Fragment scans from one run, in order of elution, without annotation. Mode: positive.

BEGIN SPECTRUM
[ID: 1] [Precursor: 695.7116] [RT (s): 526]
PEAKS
	mz[580.539]=1000
END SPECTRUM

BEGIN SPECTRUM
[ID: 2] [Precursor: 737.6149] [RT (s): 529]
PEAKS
	mz[59.064]=38
	mz[179.000]=42
	mz[180.004]=40
	mz[419.331]=36
	mz[431.283]=49
	mz[432.284]=44
	mz[432.308]=37
	mz[485.228]=11
	mz[579.534]=170
	mz[632.648]=32
	mz[677.592]=20
	mz[702.574]=234
	mz[720.497]=20
	mz[720.560]=97
	mz[737.613]=1000
END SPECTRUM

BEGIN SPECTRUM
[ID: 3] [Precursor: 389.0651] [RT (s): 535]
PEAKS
	mz[116.969]=337
	mz[134.979]=54
	mz[195.036]=1000
	mz[371.054]=175
	mz[389.065]=48
END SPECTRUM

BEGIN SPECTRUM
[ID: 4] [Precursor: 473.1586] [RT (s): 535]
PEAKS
	mz[116.970]=484
	mz[152.987]=57
	mz[195.035]=1000
	mz[201.036]=65
	mz[237.082]=918
	mz[279.091]=205
END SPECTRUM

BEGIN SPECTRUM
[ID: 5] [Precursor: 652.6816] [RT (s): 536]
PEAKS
	mz[264.269]=159
	mz[265.271]=147
	mz[266.275]=64
	mz[616.631]=92
	mz[634.639]=1000
END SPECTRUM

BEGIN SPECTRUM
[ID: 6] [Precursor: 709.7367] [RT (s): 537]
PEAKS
	mz[59.064]=1000
	mz[60.068]=112
	mz[264.269]=77
	mz[323.202]=92
	mz[337.291]=43
	mz[341.209]=522
	mz[437.350]=49
	mz[550.493]=74
	mz[576.502]=57
	mz[632.628]=346
	mz[633.622]=136
	mz[633.649]=236
	mz[651.651]=80
	mz[707.442]=84
END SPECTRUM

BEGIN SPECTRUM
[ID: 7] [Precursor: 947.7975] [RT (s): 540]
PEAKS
	mz[59.065]=19
	mz[264.271]=16
	mz[503.371]=355
	mz[947.797]=1000
END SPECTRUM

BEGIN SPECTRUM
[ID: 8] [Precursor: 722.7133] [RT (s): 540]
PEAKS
	mz[59.064]=148
	mz[278.286]=12
	mz[282.282]=10
	mz[371.376]=7
	mz[397.279]=10
	mz[398.282]=9
	mz[628.652]=18
	mz[646.652]=62
	mz[649.456]=18
	mz[664.661]=10
	mz[722.713]=1000
END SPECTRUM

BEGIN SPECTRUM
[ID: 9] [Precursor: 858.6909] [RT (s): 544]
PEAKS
	mz[116.969]=66
	mz[184.073]=390
	mz[195.035]=1000
	mz[646.653]=69
END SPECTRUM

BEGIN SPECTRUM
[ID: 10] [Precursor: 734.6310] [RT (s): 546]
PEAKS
	mz[184.071]=163
	mz[369.354]=41
	mz[437.355]=56
	mz[461.346]=63
	mz[461.363]=75
	mz[461.397]=23
	mz[463.399]=81
	mz[517.427]=61
	mz[523.466]=37
	mz[547.461]=50
	mz[575.503]=485
	mz[609.237]=53
	mz[676.591]=42
	mz[716.684]=58
	mz[732.265]=102
	mz[734.625]=1000
END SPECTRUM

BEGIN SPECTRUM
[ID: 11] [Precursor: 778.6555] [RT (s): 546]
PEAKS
	mz[221.047]=220
	mz[237.041]=74
	mz[473.329]=320
	mz[595.493]=48
	mz[713.578]=94
	mz[725.604]=95
	mz[725.638]=42
	mz[731.580]=76
	mz[743.622]=1000
	mz[760.621]=51
	mz[761.622]=54
	mz[761.646]=101
	mz[778.657]=789
END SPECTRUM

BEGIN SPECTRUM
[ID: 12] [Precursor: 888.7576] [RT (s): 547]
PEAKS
	mz[184.075]=31
	mz[571.472]=53
	mz[573.494]=40
	mz[575.501]=59
	mz[577.513]=88
	mz[588.472]=48
	mz[589.482]=93
	mz[590.482]=97
	mz[591.488]=121
	mz[597.489]=88
	mz[599.502]=28
	mz[601.514]=65
	mz[835.723]=41
	mz[853.728]=674
	mz[870.745]=37
	mz[871.728]=77
	mz[888.758]=1000
END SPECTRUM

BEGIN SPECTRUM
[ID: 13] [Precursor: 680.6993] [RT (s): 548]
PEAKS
	mz[59.063]=38
	mz[59.068]=30
	mz[219.204]=61
	mz[279.287]=31
	mz[369.351]=315
	mz[413.264]=68
	mz[414.278]=106
	mz[439.196]=27
	mz[486.945]=58
	mz[495.264]=58
	mz[495.278]=110
	mz[551.323]=57
	mz[551.338]=57
	mz[580.496]=27
	mz[607.389]=168
	mz[645.584]=66
	mz[662.674]=574
	mz[663.451]=375
	mz[663.483]=118
	mz[680.695]=1000
END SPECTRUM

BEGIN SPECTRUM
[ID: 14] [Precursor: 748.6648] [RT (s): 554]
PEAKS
	mz[59.064]=321
	mz[69.048]=55
	mz[121.101]=55
	mz[184.078]=196
	mz[184.952]=68
	mz[451.378]=130
	mz[475.380]=73
	mz[479.312]=146
	mz[503.420]=112
	mz[522.523]=76
	mz[533.462]=154
	mz[589.524]=122
	mz[671.580]=173
	mz[688.564]=131
	mz[688.590]=73
	mz[713.579]=89
	mz[730.721]=1000
	mz[731.592]=45
	mz[731.649]=45
END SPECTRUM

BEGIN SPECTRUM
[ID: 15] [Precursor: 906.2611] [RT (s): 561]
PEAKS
	mz[147.072]=10
	mz[207.032]=17
	mz[221.082]=45
	mz[281.054]=59
	mz[341.019]=54
	mz[355.070]=112
	mz[415.029]=13
	mz[429.087]=178
	mz[503.098]=19
	mz[575.503]=38
	mz[589.478]=30
	mz[591.501]=34
	mz[601.485]=8
	mz[601.524]=8
	mz[615.497]=19
	mz[651.148]=13
	mz[888.677]=16
	mz[906.259]=1000
END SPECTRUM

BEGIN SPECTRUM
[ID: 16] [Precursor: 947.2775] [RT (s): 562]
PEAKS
	mz[59.063]=53
	mz[59.073]=65
	mz[862.179]=21
	mz[947.288]=1000
END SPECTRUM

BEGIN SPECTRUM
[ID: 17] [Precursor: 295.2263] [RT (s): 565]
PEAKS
	mz[59.065]=42
	mz[81.037]=63
	mz[81.072]=48
	mz[95.054]=47
	mz[116.968]=575
	mz[121.102]=40
	mz[134.980]=83
	mz[151.112]=100
	mz[179.144]=205
	mz[195.036]=895
	mz[237.083]=1000
	mz[249.217]=57
	mz[277.218]=553
	mz[295.227]=210
END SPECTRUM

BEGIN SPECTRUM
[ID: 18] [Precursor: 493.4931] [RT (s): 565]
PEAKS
	mz[97.103]=64
	mz[121.085]=72
	mz[137.133]=38
	mz[167.143]=42
	mz[195.034]=46
	mz[195.042]=137
	mz[205.195]=94
	mz[219.211]=145
	mz[493.498]=1000
END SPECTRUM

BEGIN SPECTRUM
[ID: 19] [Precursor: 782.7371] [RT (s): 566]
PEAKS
	mz[184.073]=410
	mz[236.237]=26
	mz[264.269]=151
	mz[500.482]=20
	mz[502.500]=165
	mz[599.498]=36
	mz[723.498]=63
	mz[780.072]=20
	mz[780.102]=29
	mz[782.740]=1000
END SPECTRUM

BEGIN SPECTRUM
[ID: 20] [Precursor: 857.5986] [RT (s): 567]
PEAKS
	mz[116.969]=95
	mz[184.074]=62
	mz[195.036]=917
	mz[663.566]=50
	mz[762.503]=119
	mz[774.545]=128
	mz[792.554]=76
	mz[797.453]=81
	mz[797.507]=61
	mz[857.596]=1000
END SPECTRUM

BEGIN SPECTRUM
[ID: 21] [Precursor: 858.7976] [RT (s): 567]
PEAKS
	mz[195.037]=51
	mz[547.472]=1000
	mz[549.489]=642
	mz[575.504]=180
	mz[841.692]=305
END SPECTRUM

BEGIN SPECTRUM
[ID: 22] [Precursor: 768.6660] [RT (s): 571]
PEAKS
	mz[125.003]=18
	mz[149.131]=40
	mz[151.076]=120
	mz[163.147]=21
	mz[177.163]=18
	mz[184.074]=359
	mz[189.168]=15
	mz[191.105]=45
	mz[205.120]=100
	mz[205.191]=32
	mz[219.134]=16
	mz[271.238]=18
	mz[283.269]=28
	mz[397.301]=66
	mz[533.442]=25
	mz[627.514]=124
	mz[627.555]=21
	mz[750.736]=90
	mz[751.637]=112
	mz[768.656]=1000
END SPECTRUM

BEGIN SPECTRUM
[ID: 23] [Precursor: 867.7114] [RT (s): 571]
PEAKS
	mz[569.461]=12
	mz[571.475]=13
	mz[572.471]=14
	mz[573.486]=210
	mz[575.501]=242
	mz[587.464]=12
	mz[596.473]=13
	mz[598.485]=10
	mz[611.467]=14
	mz[782.572]=12
	mz[849.699]=20
	mz[850.702]=23
	mz[864.961]=10
	mz[867.708]=1000
END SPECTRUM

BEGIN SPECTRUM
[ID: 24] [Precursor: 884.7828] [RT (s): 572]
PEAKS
	mz[573.487]=698
	mz[575.502]=1000
	mz[601.518]=40
	mz[867.705]=273
END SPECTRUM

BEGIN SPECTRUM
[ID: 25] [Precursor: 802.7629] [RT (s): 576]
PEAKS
	mz[184.073]=49
	mz[264.268]=90
	mz[493.422]=80
	mz[502.497]=76
	mz[503.411]=92
	mz[504.512]=33
	mz[505.428]=127
	mz[507.441]=34
	mz[517.428]=70
	mz[519.444]=64
	mz[520.508]=123
	mz[522.524]=228
	mz[531.446]=66
	mz[538.522]=37
	mz[540.528]=66
	mz[543.442]=56
	mz[545.454]=41
	mz[546.519]=32
	mz[547.475]=134
	mz[548.544]=24
	mz[559.468]=28
	mz[561.487]=42
	mz[573.485]=110
	mz[573.513]=35
	mz[575.504]=70
	mz[587.498]=44
	mz[587.524]=23
	mz[601.519]=343
	mz[784.571]=72
	mz[784.752]=579
	mz[785.675]=51
	mz[802.763]=1000
END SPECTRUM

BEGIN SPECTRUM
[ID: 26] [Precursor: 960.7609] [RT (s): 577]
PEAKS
	mz[339.288]=21
	mz[615.495]=45
	mz[625.519]=58
	mz[647.501]=40
	mz[649.518]=488
	mz[925.787]=37
	mz[943.741]=140
	mz[960.763]=1000
END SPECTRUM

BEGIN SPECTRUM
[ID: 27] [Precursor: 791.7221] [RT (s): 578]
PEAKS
	mz[491.406]=80
	mz[492.410]=141
	mz[493.424]=228
	mz[494.427]=449
	mz[495.438]=50
	mz[496.441]=63
	mz[517.425]=244
	mz[518.427]=446
	mz[519.442]=133
	mz[520.444]=348
	mz[522.456]=51
	mz[545.454]=67
	mz[546.459]=155
	mz[547.470]=80
	mz[548.474]=189
	mz[573.485]=48
	mz[574.492]=127
	mz[575.501]=355
	mz[576.506]=1000
	mz[602.522]=74
	mz[774.669]=150
END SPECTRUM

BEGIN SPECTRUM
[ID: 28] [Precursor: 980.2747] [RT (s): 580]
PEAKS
	mz[147.062]=8
	mz[207.033]=13
	mz[221.083]=36
	mz[281.052]=46
	mz[295.109]=31
	mz[341.016]=27
	mz[355.070]=110
	mz[400.981]=8
	mz[415.032]=19
	mz[429.086]=125
	mz[503.106]=112
	mz[963.272]=8
	mz[980.280]=1000
END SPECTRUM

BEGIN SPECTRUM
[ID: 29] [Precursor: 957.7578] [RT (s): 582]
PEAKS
	mz[59.066]=278
	mz[624.496]=70
	mz[658.543]=137
	mz[763.606]=115
	mz[795.636]=163
	mz[872.685]=1000
	mz[897.539]=69
	mz[897.577]=63
	mz[897.668]=181
	mz[897.702]=396
	mz[899.688]=150
	mz[940.704]=128
	mz[954.745]=179
END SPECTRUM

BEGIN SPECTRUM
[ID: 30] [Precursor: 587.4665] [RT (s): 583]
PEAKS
	mz[81.070]=40
	mz[116.975]=12
	mz[195.034]=159
	mz[217.192]=33
	mz[235.212]=180
	mz[241.215]=17
	mz[311.257]=79
	mz[393.009]=88
	mz[393.032]=144
	mz[587.460]=1000
END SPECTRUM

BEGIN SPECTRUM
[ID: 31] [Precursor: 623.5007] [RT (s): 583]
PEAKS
	mz[119.085]=18
	mz[135.117]=15
	mz[195.035]=98
	mz[195.064]=23
	mz[337.268]=106
	mz[337.302]=8
	mz[339.306]=15
	mz[429.227]=17
	mz[545.274]=29
	mz[555.235]=39
	mz[623.503]=1000
END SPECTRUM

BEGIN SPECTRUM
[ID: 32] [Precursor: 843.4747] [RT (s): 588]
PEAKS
	mz[161.134]=65
	mz[285.241]=43
	mz[287.245]=51
	mz[335.253]=47
	mz[337.269]=63
	mz[521.462]=294
	mz[522.458]=113
	mz[522.519]=78
	mz[543.442]=130
	mz[544.449]=107
	mz[545.448]=261
	mz[546.458]=157
	mz[547.474]=372
	mz[548.480]=304
	mz[549.489]=263
	mz[550.490]=203
	mz[569.455]=137
	mz[570.462]=46
	mz[570.492]=41
	mz[571.472]=314
	mz[572.475]=235
	mz[573.483]=211
	mz[574.503]=207
	mz[575.498]=57
	mz[576.511]=139
	mz[597.483]=153
	mz[598.495]=175
	mz[599.504]=158
	mz[600.509]=212
	mz[601.523]=128
	mz[602.511]=79
	mz[602.525]=164
	mz[786.771]=108
	mz[825.701]=269
	mz[826.703]=435
	mz[843.481]=1000
END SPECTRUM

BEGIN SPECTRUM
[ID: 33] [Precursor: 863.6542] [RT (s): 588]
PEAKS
	mz[197.081]=10
	mz[235.098]=33
	mz[550.489]=33
	mz[573.487]=19
	mz[575.506]=99
	mz[576.479]=8
	mz[576.508]=159
	mz[578.520]=11
	mz[582.575]=11
	mz[590.492]=19
	mz[602.529]=44
	mz[603.531]=29
	mz[604.537]=21
	mz[805.583]=13
	mz[846.735]=9
	mz[860.918]=9
	mz[863.664]=1000
END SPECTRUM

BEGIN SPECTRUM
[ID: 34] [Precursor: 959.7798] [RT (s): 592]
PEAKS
	mz[59.065]=59
	mz[625.511]=13
	mz[825.695]=12
	mz[827.664]=16
	mz[874.700]=246
	mz[899.661]=24
	mz[899.714]=122
	mz[899.750]=30
	mz[901.711]=87
	mz[956.726]=22
	mz[959.779]=1000
END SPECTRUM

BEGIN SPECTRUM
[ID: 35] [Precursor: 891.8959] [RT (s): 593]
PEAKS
	mz[429.379]=46
	mz[574.486]=148
	mz[575.500]=280
	mz[576.510]=396
	mz[577.512]=984
	mz[578.520]=1000
	mz[579.526]=741
	mz[580.534]=514
	mz[592.510]=145
	mz[597.485]=68
	mz[602.517]=222
	mz[603.529]=506
	mz[604.529]=328
	mz[626.518]=83
	mz[627.601]=55
	mz[637.389]=56
	mz[637.430]=42
	mz[823.677]=206
	mz[845.708]=48
	mz[849.698]=258
	mz[856.757]=81
	mz[873.748]=82
	mz[874.734]=304
	mz[874.760]=247
	mz[874.817]=49
	mz[877.713]=348
	mz[888.857]=159
	mz[888.899]=82
END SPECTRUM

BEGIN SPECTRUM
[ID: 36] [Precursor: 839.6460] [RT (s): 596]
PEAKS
	mz[184.074]=21
	mz[236.237]=14
	mz[262.256]=35
	mz[264.267]=65
	mz[265.269]=19
	mz[299.259]=16
	mz[312.322]=12
	mz[443.413]=9
	mz[521.249]=22
	mz[522.255]=13
	mz[541.435]=32
	mz[543.448]=16
	mz[556.550]=19
	mz[557.462]=16
	mz[558.561]=43
	mz[559.463]=26
	mz[559.569]=85
	mz[583.469]=13
	mz[585.483]=36
	mz[585.581]=17
	mz[595.471]=10
	mz[597.494]=68
	mz[599.506]=10
	mz[601.521]=20
	mz[603.541]=13
	mz[761.528]=15
	mz[762.515]=117
	mz[774.549]=149
	mz[792.556]=69
	mz[792.590]=13
	mz[804.617]=19
	mz[821.701]=55
	mz[822.594]=41
	mz[823.683]=196
	mz[837.109]=28
	mz[839.648]=1000
END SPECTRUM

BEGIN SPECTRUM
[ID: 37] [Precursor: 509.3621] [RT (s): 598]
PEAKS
	mz[95.089]=34
	mz[151.071]=29
	mz[154.065]=44
	mz[177.165]=31
	mz[181.090]=32
	mz[197.082]=295
	mz[221.119]=18
	mz[225.218]=18
	mz[237.108]=82
	mz[273.980]=39
	mz[299.269]=41
	mz[309.187]=83
	mz[348.872]=66
	mz[375.253]=46
	mz[427.273]=73
	mz[448.986]=112
	mz[450.975]=100
	mz[509.359]=1000
END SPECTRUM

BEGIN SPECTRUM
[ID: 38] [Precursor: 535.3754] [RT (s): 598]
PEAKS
	mz[133.103]=12
	mz[135.116]=20
	mz[147.120]=16
	mz[151.082]=17
	mz[163.147]=30
	mz[175.148]=13
	mz[196.110]=19
	mz[197.080]=290
	mz[197.097]=50
	mz[199.086]=19
	mz[199.147]=21
	mz[207.114]=15
	mz[229.194]=23
	mz[231.117]=21
	mz[233.119]=26
	mz[235.138]=18
	mz[237.110]=48
	mz[243.206]=16
	mz[249.111]=32
	mz[264.271]=16
	mz[331.199]=25
	mz[398.045]=27
	mz[453.299]=22
	mz[503.345]=72
	mz[535.375]=1000
END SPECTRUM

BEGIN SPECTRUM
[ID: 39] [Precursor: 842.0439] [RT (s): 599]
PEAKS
	mz[184.075]=317
	mz[237.241]=449
	mz[264.268]=379
	mz[266.269]=666
	mz[453.979]=622
	mz[560.574]=138
	mz[571.467]=419
	mz[573.477]=279
	mz[587.944]=566
	mz[599.521]=1000
	mz[629.997]=732
	mz[630.033]=439
	mz[823.707]=335
	mz[827.713]=503
END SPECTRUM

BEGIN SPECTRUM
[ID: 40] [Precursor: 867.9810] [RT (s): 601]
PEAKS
	mz[261.221]=71
	mz[287.239]=44
	mz[313.268]=110
	mz[505.427]=112
	mz[541.448]=54
	mz[543.488]=48
	mz[561.483]=73
	mz[571.465]=111
	mz[575.504]=110
	mz[578.527]=99
	mz[579.532]=81
	mz[580.537]=75
	mz[585.604]=62
	mz[587.582]=113
	mz[597.483]=228
	mz[599.501]=126
	mz[835.707]=179
	mz[853.733]=1000
	mz[865.056]=46
END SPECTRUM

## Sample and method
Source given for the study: Homo sapiens/Rattus norvegicus
Sample: method: QTOF positive mode
Data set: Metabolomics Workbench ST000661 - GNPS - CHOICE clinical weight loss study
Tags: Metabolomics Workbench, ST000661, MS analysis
